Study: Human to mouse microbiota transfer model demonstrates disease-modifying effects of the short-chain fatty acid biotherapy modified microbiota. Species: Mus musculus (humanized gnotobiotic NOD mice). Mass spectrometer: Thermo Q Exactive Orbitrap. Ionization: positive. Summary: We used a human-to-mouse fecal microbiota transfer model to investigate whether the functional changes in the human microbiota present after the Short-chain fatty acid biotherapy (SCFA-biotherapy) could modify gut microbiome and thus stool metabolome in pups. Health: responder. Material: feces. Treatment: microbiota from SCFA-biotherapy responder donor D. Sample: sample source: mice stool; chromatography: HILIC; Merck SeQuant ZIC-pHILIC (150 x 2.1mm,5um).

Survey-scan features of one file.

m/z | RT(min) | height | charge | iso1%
191.103 | 11.29 | 7.7e6 | - | -
201.074 | 11.32 | 5.6e6 | - | -
150.059 | 11.35 | 1.5e8 | 1 | 5
133.032 | 11.35 | 2.6e7 | 1 | 5
170.082 | 11.35 | 1.8e7 | 1 | 9
156.073 | 11.35 | 7.2e6 | - | -
216.098 | 11.40 | 5.3e6 | - | -
174.113 | 11.41 | 3.7e7 | 1 | 10
327.168 | 11.46 | 8.0e6 | 1 | 16
236.150 | 11.47 | 3.1e7 | 1 | 11
187.108 | 11.47 | 2.8e7 | 1 | 9
302.136 | 11.47 | 9.3e6 | - | -
138.055 | 11.52 | 5.6e6 | - | -
217.069 | 11.53 | 8.5e6 | - | -
174.077 | 11.53 | 7.1e6 | - | -
188.092 | 11.55 | 2.2e7 | 1 | 9
186.113 | 11.56 | 9.9e6 | 1 | 12
290.124 | 11.58 | 1.1e7 | - | -
218.129 | 11.58 | 9.1e6 | - | -
175.072 | 11.59 | 1.4e7 | 1 | 7
188.071 | 11.59 | 1.1e7 | - | -
205.098 | 11.61 | 2.3e7 | - | -
345.178 | 11.61 | 1.2e7 | 1 | 17
158.045 | 11.61 | 5.8e6 | - | -
293.114 | 11.61 | 5.5e6 | - | -
222.098 | 11.63 | 1.4e7 | - | -
189.124 | 11.64 | 1.1e8 | 1 | 8
258.182 | 11.64 | 2.9e7 | 1 | 14
204.087 | 11.64 | 2.4e7 | - | -
200.104 | 11.64 | 1.5e7 | - | -
261.145 | 11.64 | 1.3e7 | 1 | 11
206.103 | 11.64 | 9.0e6 | - | -
186.077 | 11.64 | 6.8e6 | - | -
162.113 | 11.66 | 3.7e7 | 1 | 7
244.080 | 11.66 | 1.4e7 | 1 | 10
204.135 | 11.66 | 1.1e7 | - | -
130.050 | 11.66 | 6.8e6 | - | -
148.097 | 11.70 | 5.8e6 | - | -
224.113 | 11.70 | 5.6e6 | - | -
310.150 | 11.72 | 1.9e7 | 1 | 14
184.061 | 11.76 | 5.2e7 | 1 | 8
260.125 | 11.79 | 6.1e6 | - | -
276.156 | 11.81 | 1.4e7 | 1 | 12
341.207 | 11.81 | 9.2e6 | - | -
245.161 | 11.83 | 1.2e7 | 1 | 10
112.051 | 11.86 | 7.4e6 | - | -
244.093 | 11.87 | 1.6e7 | 1 | 10
184.072 | 11.87 | 8.8e6 | 1 | 9
344.133 | 11.90 | 6.2e6 | 1 | 17
274.093 | 11.96 | 4.1e7 | 1 | 12
314.085 | 11.96 | 1.6e7 | 1 | 13
104.071 | 12.01 | 2.9e7 | 1 | 5
230.103 | 12.01 | 6.1e6 | - | -
217.155 | 12.04 | 7.5e6 | 1 | 13
242.103 | 12.05 | 9.8e6 | 1 | 15
173.043 | 12.07 | 1.6e7 | 1 | 6
175.108 | 12.07 | 7.6e6 | 1 | 9
164.092 | 12.07 | 6.2e6 | - | -
211.072 | 12.07 | 6.0e6 | 1 | 12
168.066 | 12.07 | 5.3e6 | - | -
170.093 | 12.10 | 6.6e6 | - | -
239.140 | 12.16 | 1.2e7 | 1 | 13
172.109 | 12.16 | 8.8e6 | 1 | 8
130.087 | 12.19 | 7.6e7 | 1 | 7
278.124 | 12.19 | 2.6e7 | - | -
246.109 | 12.19 | 8.0e6 | - | -
406.102 | 12.21 | 1.1e7 | - | -
296.099 | 12.25 | 1.4e7 | 1 | 22
118.086 | 12.37 | 1.3e8 | 1 | 6
124.100 | 12.39 | 1.0e7 | - | -
202.072 | 12.43 | 1.9e7 | - | -
299.122 | 12.43 | 5.6e6 | - | -
189.124 | 12.45 | 4.3e7 | 1 | 10
190.108 | 12.45 | 3.4e7 | 1 | 9
256.093 | 12.45 | 1.2e7 | - | -
218.114 | 12.45 | 1.2e7 | 1 | 9
232.130 | 12.46 | 1.2e7 | 1 | 9
193.090 | 12.48 | 6.1e6 | 2 | 24
208.118 | 12.49 | 6.3e6 | 1 | 14
202.083 | 12.51 | 9.6e6 | - | -
152.057 | 12.51 | 7.5e6 | - | -
182.093 | 12.52 | 2.3e7 | 1 | 9
230.114 | 12.54 | 8.6e7 | 1 | 9
146.118 | 12.54 | 3.4e7 | 1 | 8
116.061 | 12.59 | 6.7e6 | - | -
162.113 | 12.62 | 4.8e7 | 1 | 8
116.079 | 12.65 | 9.1e6 | - | -
116.078 | 12.65 | 7.1e6 | - | -
254.103 | 12.66 | 1.1e7 | - | -
231.134 | 12.66 | 5.8e6 | - | -
116.071 | 12.68 | 9.9e8 | 1 | 6
122.085 | 12.68 | 3.5e7 | - | -
170.093 | 12.68 | 2.3e7 | 1 | 8
332.076 | 12.68 | 1.3e7 | 1 | 11
310.150 | 12.68 | 1.2e7 | 1 | 14
178.108 | 12.71 | 5.6e6 | - | -
361.172 | 12.72 | 1.9e7 | - | -
472.281 | 12.72 | 6.6e6 | - | -
116.064 | 12.72 | 6.5e6 | - | -
286.127 | 12.72 | 5.7e6 | - | -
284.100 | 12.72 | 5.4e6 | - | -
128.954 | 12.74 | 1.1e7 | - | -
275.124 | 12.75 | 9.0e6 | - | -
205.082 | 12.77 | 9.8e6 | - | -
156.077 | 12.77 | 6.4e6 | - | -
174.077 | 12.80 | 2.1e7 | 1 | 10
158.093 | 12.80 | 1.1e7 | - | -
190.144 | 12.80 | 7.2e6 | 1 | 10
220.118 | 12.81 | 1.5e7 | - | -
124.039 | 12.81 | 6.9e6 | - | -
198.088 | 12.81 | 6.4e6 | - | -
256.082 | 12.83 | 3.2e7 | - | -
288.203 | 12.83 | 2.1e7 | - | -
160.097 | 12.83 | 1.8e7 | 1 | 8
272.113 | 12.84 | 1.3e7 | - | -
206.103 | 12.87 | 6.6e6 | - | -
264.108 | 12.89 | 9.3e6 | - | -
328.114 | 12.90 | 9.6e6 | 1 | 15
164.092 | 12.92 | 2.4e7 | - | -
192.087 | 12.92 | 6.3e6 | - | -
160.120 | 12.93 | 1.7e7 | - | -
260.197 | 12.93 | 1.7e7 | 1 | 15
160.133 | 12.96 | 2.1e9 | 1 | 8
161.131 | 12.98 | 9.0e6 | - | -
146.118 | 12.99 | 3.6e8 | 1 | 8
160.123 | 12.99 | 1.6e7 | - | -
284.125 | 12.99 | 1.4e7 | 1 | 12
160.110 | 12.99 | 1.1e7 | - | -
160.159 | 12.99 | 9.5e6 | - | -
277.090 | 12.99 | 6.1e6 | - | -
160.115 | 13.01 | 7.9e6 | - | -
323.064 | 13.01 | 5.7e6 | - | -
160.107 | 13.02 | 6.4e6 | - | -
134.081 | 13.05 | 4.3e7 | 1 | 6
364.199 | 13.05 | 7.4e6 | - | -
182.082 | 13.07 | 1.1e8 | 1 | 10
146.082 | 13.07 | 2.0e7 | - | -
165.055 | 13.07 | 1.4e7 | - | -
231.146 | 13.07 | 1.2e7 | 1 | 14
282.119 | 13.07 | 1.1e7 | 1 | 12
247.129 | 13.13 | 7.3e6 | - | -
276.120 | 13.18 | 3.2e7 | 1 | 11
166.054 | 13.21 | 1.7e7 | 1 | 5
175.108 | 13.25 | 2.2e7 | - | -
176.092 | 13.31 | 9.1e7 | 1 | 8
246.109 | 13.33 | 1.3e7 | 1 | 10
315.155 | 13.33 | 8.3e6 | - | -
258.109 | 13.33 | 7.6e6 | 1 | 8
203.140 | 13.34 | 1.5e7 | 1 | 11
337.137 | 13.34 | 7.6e6 | 1 | 19
192.124 | 13.40 | 7.8e6 | 1 | 12
262.140 | 13.40 | 7.8e6 | 1 | 15
259.129 | 13.42 | 1.2e7 | - | -
270.098 | 13.42 | 7.5e6 | - | -
464.253 | 13.42 | 5.8e6 | - | -
260.124 | 13.45 | 2.2e7 | 1 | 12
240.087 | 13.47 | 6.8e7 | 1 | 12
323.183 | 13.51 | 9.9e6 | 1 | 16
442.271 | 13.53 | 8.1e7 | - | -
286.140 | 13.53 | 1.9e7 | 1 | 15
243.146 | 13.53 | 7.2e6 | 1 | 12
326.145 | 13.53 | 5.4e6 | 1 | 17
258.098 | 13.57 | 1.6e7 | - | -
277.140 | 13.57 | 1.0e7 | - | -
443.274 | 13.59 | 2.3e7 | - | -
342.166 | 13.60 | 8.8e6 | 1 | 17
365.182 | 13.62 | 3.5e7 | 1 | 19
303.119 | 13.65 | 6.1e6 | - | -
162.077 | 13.71 | 9.9e6 | - | -
168.077 | 13.74 | 2.7e8 | 1 | 8
130.087 | 13.74 | 8.2e6 | 1 | 7
283.141 | 13.74 | 8.2e6 | - | -
264.072 | 13.76 | 7.0e6 | - | -
140.035 | 13.77 | 7.6e6 | - | -
286.054 | 13.77 | 6.5e6 | 1 | 11
241.130 | 13.83 | 1.6e7 | 1 | 14
205.119 | 13.83 | 9.6e6 | - | -
305.135 | 13.85 | 5.3e6 | - | -
226.071 | 13.86 | 5.5e6 | - | -
272.125 | 13.91 | 1.3e8 | 1 | 12
274.188 | 13.92 | 8.2e6 | - | -
148.097 | 13.92 | 5.8e6 | - | -
306.118 | 13.94 | 6.3e6 | 1 | 17
252.108 | 13.95 | 3.4e7 | 1 | 10
217.069 | 13.97 | 7.0e6 | - | -
234.098 | 13.98 | 9.5e6 | 1 | 12
104.071 | 14.00 | 3.0e7 | 1 | 5
250.129 | 14.01 | 5.8e6 | - | -
176.092 | 14.04 | 9.3e6 | 1 | 9
258.110 | 14.07 | 6.0e6 | 1 | 11
246.182 | 14.09 | 7.9e6 | 1 | 13
192.066 | 14.12 | 6.5e6 | 1 | 14
236.113 | 14.15 | 5.2e6 | - | -
297.145 | 14.20 | 5.9e6 | 1 | 24
273.145 | 14.23 | 9.3e6 | 1 | 13
146.082 | 14.23 | 7.0e6 | - | -
288.108 | 14.24 | 2.8e7 | 1 | 14
291.156 | 14.24 | 2.3e7 | 1 | 16
295.114 | 14.26 | 1.5e7 | 1 | 13
228.051 | 14.27 | 5.4e6 | - | -
269.150 | 14.33 | 7.1e6 | 1 | 15
276.144 | 14.36 | 1.1e7 | - | -
239.140 | 14.36 | 7.7e6 | 1 | 14
190.072 | 14.43 | 4.6e7 | 1 | 8
307.150 | 14.43 | 2.5e7 | - | -
205.082 | 14.43 | 1.1e7 | - | -
256.093 | 14.43 | 6.0e6 | 1 | 11
285.144 | 14.43 | 5.8e6 | 1 | 16
226.072 | 14.43 | 5.2e6 | 1 | 12
132.066 | 14.44 | 5.1e7 | 1 | 6
203.140 | 14.44 | 1.8e7 | 1 | 10
212.054 | 14.44 | 8.4e6 | 1 | 9
172.061 | 14.44 | 5.9e6 | 1 | 9
159.077 | 14.46 | 8.5e6 | 1 | 8
356.182 | 14.50 | 6.2e6 | 1 | 20
229.130 | 14.52 | 1.2e8 | 1 | 9
120.066 | 14.52 | 4.4e7 | - | -
156.077 | 14.55 | 8.0e7 | 1 | 7
217.130 | 14.55 | 2.9e7 | 1 | 9
132.077 | 14.61 | 1.4e7 | - | -
302.135 | 14.62 | 2.2e7 | - | -
203.053 | 14.62 | 1.8e7 | - | -
90.055 | 14.62 | 1.5e7 | - | -
316.151 | 14.64 | 6.0e6 | - | -
225.124 | 14.67 | 2.4e7 | 1 | 12
189.124 | 14.71 | 9.0e7 | 1 | 9
175.072 | 14.73 | 2.0e7 | 1 | 7
134.081 | 14.73 | 1.0e7 | 1 | 7
317.146 | 14.73 | 6.9e6 | - | -
298.176 | 14.73 | 5.7e6 | - | -
90.055 | 14.81 | 5.6e7 | - | -
145.097 | 14.85 | 1.4e7 | - | -
267.098 | 14.87 | 5.7e6 | - | -
148.061 | 14.88 | 4.0e8 | 1 | 6
299.160 | 14.88 | 2.0e7 | 1 | 18
274.140 | 14.88 | 9.7e6 | 1 | 12
342.140 | 14.88 | 7.8e6 | - | -
351.176 | 14.90 | 8.4e6 | - | -
102.055 | 14.90 | 7.1e6 | - | -
348.129 | 14.91 | 1.5e7 | 1 | 18
130.050 | 14.94 | 1.0e8 | 1 | 6
306.118 | 14.94 | 6.7e6 | 1 | 15
227.139 | 14.96 | 5.5e6 | - | -
276.119 | 15.00 | 3.5e7 | 1 | 12
357.166 | 15.00 | 8.7e6 | 1 | 19
176.056 | 15.00 | 7.7e6 | - | -
219.098 | 15.00 | 5.7e6 | - | -
190.119 | 15.03 | 1.4e7 | 1 | 8
175.108 | 15.03 | 1.3e7 | 1 | 10
458.266 | 15.03 | 9.8e6 | - | -
147.077 | 15.05 | 1.7e8 | 1 | 6
273.156 | 15.05 | 6.8e7 | 1 | 12
146.093 | 15.05 | 5.8e7 | 1 | 6
224.056 | 15.05 | 6.2e6 | - | -
271.129 | 15.08 | 2.0e7 | 1 | 13
154.088 | 15.08 | 1.1e7 | - | -
198.098 | 15.08 | 1.0e7 | - | -
285.120 | 15.09 | 9.3e6 | 1 | 16
240.135 | 15.09 | 6.7e6 | 1 | 14
262.140 | 15.11 | 5.9e6 | 1 | 12
320.145 | 15.16 | 8.0e6 | 1 | 13
255.134 | 15.20 | 6.9e7 | 1 | 12
244.202 | 15.22 | 4.5e7 | 1 | 13
100.076 | 15.22 | 1.5e7 | - | -
104.071 | 15.22 | 1.4e7 | - | -
371.229 | 15.22 | 6.2e6 | 1 | 19
134.045 | 15.23 | 3.1e7 | 1 | 5
301.152 | 15.28 | 2.6e7 | 1 | 15
494.285 | 15.31 | 1.6e7 | - | -
118.086 | 15.35 | 7.0e8 | 1 | 5
101.060 | 15.37 | 6.9e7 | 1 | 6
100.076 | 15.37 | 3.3e7 | 1 | 6
329.173 | 15.37 | 5.7e6 | - | -
493.282 | 15.38 | 4.6e7 | - | -
118.100 | 15.38 | 6.2e6 | - | -
266.124 | 15.40 | 1.6e8 | 1 | 12
104.071 | 15.43 | 7.1e7 | 1 | 4
304.134 | 15.43 | 1.2e7 | - | -
248.113 | 15.46 | 7.3e6 | - | -
203.114 | 15.47 | 6.4e6 | - | -
303.130 | 15.49 | 9.7e7 | - | -
216.064 | 15.49 | 1.2e7 | 1 | 5
164.092 | 15.50 | 9.0e6 | - | -
212.122 | 15.50 | 8.9e6 | 1 | 13
146.081 | 15.54 | 1.1e8 | 1 | 7
184.074 | 15.54 | 3.7e7 | - | -
128.071 | 15.54 | 7.3e6 | 1 | 7
252.108 | 15.55 | 2.0e7 | 1 | 11
219.027 | 15.55 | 1.4e7 | 1 | 7
321.128 | 15.55 | 9.5e6 | 1 | 16
272.136 | 15.58 | 9.1e6 | - | -
434.190 | 15.60 | 3.1e7 | 1 | 26
259.141 | 15.64 | 3.5e7 | 1 | 11
337.161 | 15.64 | 7.7e6 | 1 | 18
297.096 | 15.66 | 7.3e6 | - | -
197.056 | 15.67 | 1.4e7 | - | -
398.133 | 15.76 | 6.7e6 | - | -
315.155 | 15.81 | 2.4e7 | 1 | 16
371.182 | 15.82 | 7.9e6 | 1 | 22
176.103 | 15.87 | 1.2e8 | 1 | 6
159.077 | 15.87 | 4.3e7 | 1 | 8
399.145 | 15.87 | 9.3e6 | 1 | 23
214.059 | 15.89 | 2.7e7 | 1 | 6
192.160 | 15.90 | 1.7e7 | 1 | 9
305.146 | 15.92 | 7.8e6 | 1 | 13
106.050 | 15.93 | 1.2e7 | - | -
246.157 | 15.95 | 1.7e7 | 1 | 10
303.167 | 16.01 | 2.0e7 | 1 | 14
218.150 | 16.04 | 1.4e7 | 1 | 12
230.187 | 16.05 | 2.2e8 | 1 | 12
281.150 | 16.05 | 7.1e6 | - | -
288.094 | 16.15 | 6.9e6 | - | -
116.071 | 16.24 | 1.8e7 | 1 | 7
134.081 | 16.25 | 8.0e7 | 1 | 5
334.161 | 16.25 | 7.0e6 | - | -
204.099 | 16.25 | 5.8e6 | - | -
304.187 | 16.29 | 7.9e6 | 1 | 15
383.229 | 16.41 | 2.2e7 | 1 | 21
289.151 | 16.41 | 9.9e6 | 1 | 10
262.140 | 16.44 | 9.7e6 | 1 | 13
94.930 | 16.45 | 7.4e6 | - | -
180.087 | 16.47 | 5.5e6 | 1 | 8
276.120 | 16.53 | 7.7e6 | - | -
297.145 | 16.56 | 2.8e7 | 1 | 16
369.214 | 16.58 | 1.9e7 | 1 | 20
301.151 | 16.58 | 7.7e6 | - | -
263.161 | 16.58 | 7.1e6 | 1 | 13
176.876 | 16.67 | 1.4e7 | - | -
94.930 | 16.73 | 8.6e6 | - | -
250.051 | 16.75 | 7.9e6 | - | -
391.171 | 16.79 | 2.0e7 | 1 | 19
219.135 | 16.84 | 2.6e7 | 1 | 10
232.141 | 16.88 | 5.3e6 | - | -
247.141 | 16.90 | 1.7e7 | 1 | 10
291.167 | 17.01 | 9.0e6 | 1 | 15
249.145 | 17.01 | 7.1e6 | 1 | 11
399.225 | 17.07 | 7.0e6 | 1 | 20
187.145 | 17.08 | 1.1e7 | - | -
319.162 | 17.10 | 2.2e8 | 1 | 14
357.118 | 17.11 | 5.3e7 | 1 | 13
263.088 | 17.11 | 1.1e7 | 1 | 12
309.166 | 17.34 | 7.1e6 | 1 | 13
277.151 | 17.40 | 6.0e6 | 1 | 13
357.166 | 17.42 | 7.6e6 | 1 | 18
216.147 | 17.51 | 1.0e7 | 2 | 24
301.151 | 17.57 | 5.5e6 | 1 | 15
263.161 | 17.65 | 1.3e7 | - | -
321.177 | 17.68 | 6.9e6 | 1 | 15
205.119 | 17.70 | 3.4e7 | 1 | 11
269.142 | 17.82 | 8.0e6 | 2 | 27
148.133 | 18.06 | 6.2e8 | 1 | 8
246.182 | 18.29 | 7.6e7 | 1 | 12
337.172 | 18.36 | 2.5e7 | 1 | 15
247.166 | 18.65 | 1.6e7 | - | -
124.087 | 18.68 | 2.5e7 | - | -
159.150 | 18.76 | 2.4e7 | 1 | 9
116.071 | 18.92 | 5.2e6 | 1 | 7
133.097 | 18.98 | 1.3e7 | 1 | 6
351.176 | 19.11 | 9.4e6 | 1 | 17
260.155 | 19.14 | 8.7e6 | - | -
206.153 | 19.28 | 6.4e6 | - | -
226.156 | 19.51 | 5.1e7 | 1 | 12
315.171 | 19.64 | 8.0e6 | 1 | 23
373.234 | 19.78 | 5.7e6 | - | -
195.113 | 19.81 | 1.4e7 | - | -
212.140 | 19.83 | 1.1e8 | 1 | 11
340.260 | 19.83 | 3.9e7 | - | -
237.160 | 19.83 | 1.3e7 | 1 | 14
128.107 | 19.83 | 8.0e6 | 1 | 10
340.762 | 19.92 | 1.7e7 | - | -
146.137 | 19.94 | 7.3e6 | - | -
145.134 | 19.99 | 9.5e7 | - | -
375.192 | 19.99 | 3.1e7 | 1 | 23
144.618 | 19.99 | 2.0e7 | - | -
227.140 | 19.99 | 8.1e6 | - | -
288.229 | 19.99 | 7.6e6 | 1 | 16
341.207 | 20.00 | 9.4e6 | 1 | 20
252.171 | 20.08 | 1.1e7 | 1 | 13
274.213 | 20.10 | 6.1e6 | 1 | 13
357.178 | 20.11 | 1.6e7 | 1 | 18
137.610 | 20.11 | 1.6e7 | - | -
179.093 | 20.13 | 6.5e6 | 2 | 17
361.197 | 20.16 | 5.8e6 | 1 | 18
331.148 | 20.17 | 5.4e6 | - | -
309.166 | 20.24 | 1.3e8 | 1 | 13
465.272 | 20.25 | 5.2e6 | 1 | 33
356.218 | 20.30 | 5.7e6 | - | -
282.182 | 20.35 | 5.5e6 | 1 | 18
294.182 | 20.36 | 9.0e6 | 1 | 18
238.155 | 20.38 | 1.2e7 | - | -
342.203 | 20.38 | 7.3e6 | 1 | 18
292.151 | 20.42 | 5.6e6 | 2 | 28
151.626 | 20.47 | 2.1e8 | 2 | 16
356.182 | 20.49 | 5.9e6 | - | -
253.155 | 20.50 | 1.3e7 | - | -
268.166 | 20.50 | 5.8e6 | 1 | 16
239.140 | 20.54 | 8.0e6 | 1 | 16
236.150 | 20.66 | 1.1e7 | - | -
104.107 | 20.68 | 1.8e8 | 1 | 6
257.150 | 20.68 | 1.1e7 | - | -
